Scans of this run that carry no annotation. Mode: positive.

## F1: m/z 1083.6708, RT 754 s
mz = [104.1046, 497.3324, 501.2409, 503.2586, 503.4546, 534.2912, 542.3242, 559.2895, 559.3062, 560.2599, 560.3117, 560.4126, 561.3109, 561.3946, 562.2127, 562.3259, 562.4200, 563.3168, 564.1737, 564.3253, 564.4375, 784.6449, 1057.7977, 1068.1655, 1083.6742]
I = [6, 3, 5, 2, 1, 4, 5, 1, 2, 2, 25, 1, 13, 1, 7, 15, 3, 2, 1, 2, 1, 1, 5, 1, 100]

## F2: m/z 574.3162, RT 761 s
mz = [81.0696, 86.0934, 104.1078, 182.0819, 184.0751, 184.9686, 244.0390, 262.0512, 262.1216, 313.2763, 556.3055, 574.3170]
I = [1, 2, 25, 4, 2, 6, 2, 49, 1, 4, 3, 100]

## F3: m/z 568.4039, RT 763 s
mz = [60.0821, 104.1069, 151.0965, 184.0734, 258.1098, 492.3448, 510.2875, 510.3553, 511.3555, 550.3224]
I = [3, 38, 3, 28, 3, 3, 3, 100, 3, 2]

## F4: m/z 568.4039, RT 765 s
mz = [59.0610, 86.0960, 104.1071, 125.0008, 133.0856, 184.0740, 240.0971, 492.3417, 510.3556]
I = [4, 3, 34, 2, 4, 28, 4, 8, 100]

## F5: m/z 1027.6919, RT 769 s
mz = [104.1067, 184.0697, 508.3654, 510.6936, 515.5816, 518.3309, 520.2732, 520.3366, 522.3459, 532.2865, 558.1439, 559.3070, 623.4341, 656.1714, 869.6342, 896.4448, 1005.5271, 1015.6351, 1016.6743, 1027.6835]
I = [3, 5, 13, 1, 1, 2, 3, 16, 2, 2, 1, 2, 1, 3, 2, 1, 1, 1, 2, 100]

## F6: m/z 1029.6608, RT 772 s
mz = [104.1077, 184.0650, 459.2542, 475.2277, 510.3596, 520.3383, 534.2491, 534.2964, 534.3890, 535.2955, 535.3884, 895.5186, 989.6559]
I = [25, 2, 3, 4, 5, 17, 6, 100, 6, 5, 4, 3, 2]

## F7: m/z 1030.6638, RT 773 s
mz = [60.0796, 86.0976, 87.1010, 104.1059, 105.1089, 496.3339, 504.3368, 510.3614, 510.3875, 520.3014, 520.3335, 521.3384, 534.2974, 535.2645, 535.3008, 536.2973, 600.4476, 991.6699, 1015.6733, 1016.6649]
I = [3, 3, 4, 16, 10, 2, 5, 3, 6, 2, 12, 11, 100, 10, 73, 8, 4, 7, 4, 5]

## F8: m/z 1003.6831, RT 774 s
mz = [104.1071, 184.0741, 482.3116, 482.3615, 490.3167, 496.2230, 496.3419, 508.3391, 508.3716, 509.3413, 518.3190, 520.3326, 534.2892, 536.3157, 587.4750, 599.4297, 611.4373, 611.4653, 839.5444, 944.5840, 1003.6773]
I = [13, 10, 1, 2, 1, 3, 13, 15, 16, 3, 2, 1, 3, 1, 1, 1, 2, 1, 6, 1, 100]

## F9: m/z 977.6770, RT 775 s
mz = [104.1051, 184.0722, 291.2180, 478.3320, 482.3104, 482.3607, 482.4507, 483.3257, 496.2991, 496.3337, 497.3315, 585.4689, 635.5839, 643.9382, 899.8668, 944.6899, 957.6799, 975.4591, 977.6807]
I = [10, 1, 2, 3, 2, 29, 1, 1, 2, 8, 1, 1, 1, 3, 3, 1, 2, 1, 100]

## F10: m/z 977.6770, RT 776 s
mz = [86.0952, 104.1075, 184.0727, 395.4103, 482.2512, 482.3602, 496.3404, 510.3457, 585.4554, 918.6002, 975.3645, 977.6827]
I = [1, 14, 4, 1, 2, 19, 12, 1, 1, 1, 4, 100]

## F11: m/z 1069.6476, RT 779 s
mz = [262.0514, 520.3406, 534.2845, 556.2837, 574.3169, 574.7769, 575.3095, 599.4280, 1032.0864, 1051.6288, 1052.6132, 1069.6511]
I = [3, 2, 12, 1, 47, 1, 2, 2, 2, 15, 2, 100]

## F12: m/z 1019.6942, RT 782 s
mz = [46.0653, 86.1017, 104.1091, 112.8983, 184.0729, 481.3277, 496.3405, 500.3570, 506.3440, 510.3952, 520.2628, 522.3561, 523.3576, 524.3661, 532.2037, 534.3008, 537.3694, 581.4399, 627.4638, 627.5696, 702.7603, 812.1525, 902.8734, 946.7228, 984.2136, 992.6604, 993.6709, 994.5904, 995.6536, 999.6634, 999.7163, 999.7914, 1000.6405, 1019.6960]
I = [9, 1, 1, 3, 3, 2, 14, 1, 4, 3, 3, 4, 3, 21, 6, 15, 2, 2, 4, 1, 1, 1, 1, 1, 8, 1, 1, 2, 1, 16, 6, 1, 6, 100]

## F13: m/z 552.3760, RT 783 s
mz = [86.0955, 104.1070, 125.0013, 184.0716, 311.2574, 476.3130, 494.3253]
I = [3, 10, 2, 12, 2, 5, 100]

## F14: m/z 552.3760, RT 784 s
mz = [45.0434, 65.0373, 86.0956, 99.0888, 104.1049, 114.8901, 184.0720, 241.2159, 292.1918, 295.3056, 297.2739, 302.7173, 431.1738, 476.3150, 494.3249, 495.3258, 508.3727]
I = [2, 2, 4, 3, 33, 2, 28, 3, 2, 2, 2, 3, 2, 11, 100, 2, 6]

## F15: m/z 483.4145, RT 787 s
mz = [59.0687, 86.1055, 104.1163, 105.1192, 184.0830, 185.0868, 258.1195, 465.3247]
I = [70, 3, 100, 31, 82, 20, 3, 9]

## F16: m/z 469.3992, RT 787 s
mz = [45.0524, 104.1166, 105.1196, 184.0832, 185.0862, 451.3087]
I = [100, 25, 9, 28, 7, 3]

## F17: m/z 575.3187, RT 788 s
mz = [57.0796, 69.0810, 73.0738, 81.0789, 86.1032, 87.1123, 95.0875, 97.1116, 104.1176, 105.1201, 123.1294, 175.1593, 182.0971, 184.0867, 184.9811, 202.9899, 205.1730, 219.2095, 223.1789, 227.0810, 262.0631, 262.2989, 263.0640, 263.2467, 264.0596, 314.2768, 337.1687, 365.0984, 420.1827, 469.3919, 478.3473, 518.3195, 540.1155, 557.2883, 557.3188, 567.4464]
I = [15, 9, 6, 15, 13, 8, 12, 16, 63, 17, 9, 5, 19, 11, 5, 8, 6, 7, 8, 11, 100, 3, 24, 7, 7, 6, 10, 4, 5, 2, 3, 17, 3, 8, 14, 3]

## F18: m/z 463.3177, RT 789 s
mz = [45.0534, 97.1131, 97.1329, 113.1444, 156.1269, 184.0961, 219.1879, 262.7730, 336.2467, 427.2195]
I = [100, 26, 4, 34, 4, 5, 19, 15, 6, 8]

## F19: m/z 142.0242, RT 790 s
mz = [42.0473, 43.0305, 43.0439, 44.0263, 44.0594, 52.9617, 58.0788, 70.0079, 71.0394, 71.1010, 82.0752, 85.0921, 86.0962, 87.0352, 96.9472, 99.0350, 114.0458, 127.0799]
I = [39, 12, 33, 100, 6, 5, 5, 13, 21, 7, 7, 15, 4, 19, 3, 3, 25, 16]

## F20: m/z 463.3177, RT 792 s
mz = [45.0519, 97.1095, 141.0206, 165.1746, 183.1831, 184.0778, 184.1099, 206.0161, 206.0352, 233.1006, 245.1591, 245.2057, 258.1213, 258.1700, 292.9805, 341.0212, 405.0953, 427.3634]
I = [100, 35, 61, 24, 23, 41, 3, 7, 3, 25, 39, 5, 36, 3, 3, 4, 9, 7]

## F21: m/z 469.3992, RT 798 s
mz = [45.0611, 86.1161, 104.1276, 105.1309, 184.0963, 185.0997, 259.1382, 285.2618, 286.2675, 451.3212]
I = [41, 7, 87, 25, 100, 24, 2, 2, 3, 12]

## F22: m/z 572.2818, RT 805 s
mz = [86.1036, 127.0932, 127.1184, 133.1056, 134.0993, 166.0428, 208.0825, 243.2085, 262.0263, 283.2682, 288.0486, 303.0104, 320.7169, 343.0911, 344.0853, 344.7410, 362.0537, 362.0927, 362.1474, 362.1806, 379.2928]
I = [8, 24, 3, 6, 15, 24, 6, 7, 25, 8, 4, 19, 6, 4, 68, 3, 17, 100, 9, 3, 8]

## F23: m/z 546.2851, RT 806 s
mz = [60.0873, 86.1043, 104.1136, 182.0948, 182.1195, 184.0815, 196.0918, 262.0588, 285.2539, 482.3452, 528.2840, 528.4901, 529.0157, 546.2927]
I = [3, 13, 17, 3, 1, 11, 1, 35, 5, 1, 7, 3, 1, 100]

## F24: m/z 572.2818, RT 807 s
mz = [57.0691, 62.9371, 104.1098, 208.0812, 266.0977, 284.9971, 302.9607, 315.2836, 344.0710, 361.0928, 362.0862, 362.1692, 413.3776, 554.0519, 554.2568, 572.2880]
I = [9, 6, 14, 9, 22, 11, 7, 14, 22, 10, 100, 3, 8, 4, 7, 87]

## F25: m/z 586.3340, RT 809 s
mz = [179.1076, 184.0755, 208.0838, 208.1241, 265.9939, 285.0038, 285.0402, 285.0678, 530.3855, 551.3787, 568.2402, 568.3395, 586.3344]
I = [6, 21, 12, 2, 6, 13, 2, 1, 2, 4, 2, 30, 100]

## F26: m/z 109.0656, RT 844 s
mz = [53.0386, 53.0533, 55.0179, 81.0302]
I = [100, 13, 35, 16]

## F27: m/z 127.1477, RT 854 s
mz = [41.0405, 43.0193, 53.0398, 55.0540, 57.0708, 69.0351, 77.0398, 79.0554, 81.0714, 109.0560]
I = [5, 6, 12, 3, 3, 3, 6, 24, 100, 2]

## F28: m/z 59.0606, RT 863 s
mz = [42.0354, 43.0427, 59.0617]
I = [100, 11, 11]

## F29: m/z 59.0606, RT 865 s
mz = [42.0342, 43.0410, 56.0491, 59.0600]
I = [100, 28, 7, 19]

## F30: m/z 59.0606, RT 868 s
mz = [42.0348, 43.0270, 43.0401, 56.0499, 59.0618]
I = [100, 6, 20, 13, 12]

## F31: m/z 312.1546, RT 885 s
mz = [150.0563, 150.1148, 154.0476, 187.0793, 188.1126, 194.1259, 204.1014, 206.1164, 216.0983, 218.0840, 232.0989, 232.1485, 233.0493, 233.1989, 235.1116, 249.1242, 249.1597, 250.1085, 250.1464, 260.0929, 260.1458, 267.1321, 276.1956, 277.1156, 278.1041, 294.1405, 295.1277]
I = [85, 3, 11, 6, 4, 9, 17, 6, 5, 8, 90, 4, 3, 6, 7, 18, 2, 27, 2, 22, 2, 12, 6, 17, 100, 22, 24]

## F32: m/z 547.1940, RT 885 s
mz = [45.0455, 80.9473, 129.0519, 129.0756, 135.1196, 152.1195, 163.1105, 169.1255, 181.0908, 184.0702, 184.1146, 197.0810, 198.0856, 210.0861, 216.0689, 220.1211, 224.0991, 227.1938, 319.2455, 336.2176, 369.1405, 371.1133, 371.1638, 392.1280, 394.0408, 403.2228, 403.2631, 547.1922]
I = [14, 5, 6, 1, 7, 13, 6, 8, 2, 24, 3, 65, 14, 22, 9, 1, 12, 4, 4, 5, 7, 6, 6, 2, 4, 9, 2, 100]

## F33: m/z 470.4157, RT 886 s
mz = [45.0454, 46.0662, 57.0719, 57.0865, 70.0731, 83.0800, 86.0650, 104.1091, 111.0804, 127.1504, 155.0690, 207.0673, 428.0117]
I = [54, 100, 14, 3, 4, 8, 2, 7, 3, 8, 18, 3, 3]

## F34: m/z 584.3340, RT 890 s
mz = [57.0685, 86.0946, 104.1049, 124.9988, 156.0729, 184.0726, 284.2699, 329.3017, 391.2639, 524.2690, 548.3177, 566.3234, 566.5512, 566.5756]
I = [12, 8, 65, 4, 5, 27, 2, 2, 20, 9, 13, 100, 3, 2]

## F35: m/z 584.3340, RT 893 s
mz = [72.0797, 86.0925, 104.1057, 105.1092, 177.1606, 184.0710, 184.1096, 197.0655, 198.1257, 209.9812, 281.2419, 316.9987, 371.7836, 425.7888, 465.2419, 483.7873, 489.1426, 491.0860, 507.8474, 526.2908, 548.3155, 566.0591, 566.2330, 566.3272, 566.7830, 568.0629]
I = [4, 7, 28, 4, 6, 36, 2, 2, 16, 2, 9, 10, 3, 5, 2, 4, 4, 6, 4, 14, 4, 4, 2, 100, 2, 6]

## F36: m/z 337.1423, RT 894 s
mz = [43.0557, 67.0557, 69.0705, 78.9820, 81.0682, 97.0622, 136.0736, 141.0182, 154.0851, 154.1221, 171.0992, 182.0805, 193.0758, 197.1244, 215.0352, 260.0552]
I = [8, 11, 5, 10, 4, 4, 3, 10, 44, 3, 4, 100, 9, 5, 6, 6]

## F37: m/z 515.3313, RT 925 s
mz = [43.0179, 72.0895, 90.9743, 174.9340, 176.0666, 226.9449, 243.9429, 244.0540, 312.0398, 339.2451, 447.3466, 448.1891]
I = [17, 17, 11, 3, 21, 9, 11, 14, 21, 7, 100, 7]

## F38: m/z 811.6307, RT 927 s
mz = [109.0258, 140.0680, 141.0687, 166.0831, 167.0860, 672.9835]
I = [3, 24, 4, 100, 15, 2]

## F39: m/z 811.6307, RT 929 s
mz = [109.0216, 140.0651, 141.0676, 166.0803, 167.0831]
I = [2, 17, 4, 100, 15]

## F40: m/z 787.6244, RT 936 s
mz = [140.0677, 140.8740, 141.0665, 166.0847, 167.0872, 169.1009, 184.0712, 242.9244, 312.0382, 430.9064, 448.0069, 515.9315, 515.9996]
I = [100, 2, 12, 19, 6, 3, 6, 4, 3, 3, 2, 5, 9]

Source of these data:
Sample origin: Homo sapiens
Instrument: 6545 Q-TOF LC/MS
Dose: 10 uL injection
Gradient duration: 120 min
Project: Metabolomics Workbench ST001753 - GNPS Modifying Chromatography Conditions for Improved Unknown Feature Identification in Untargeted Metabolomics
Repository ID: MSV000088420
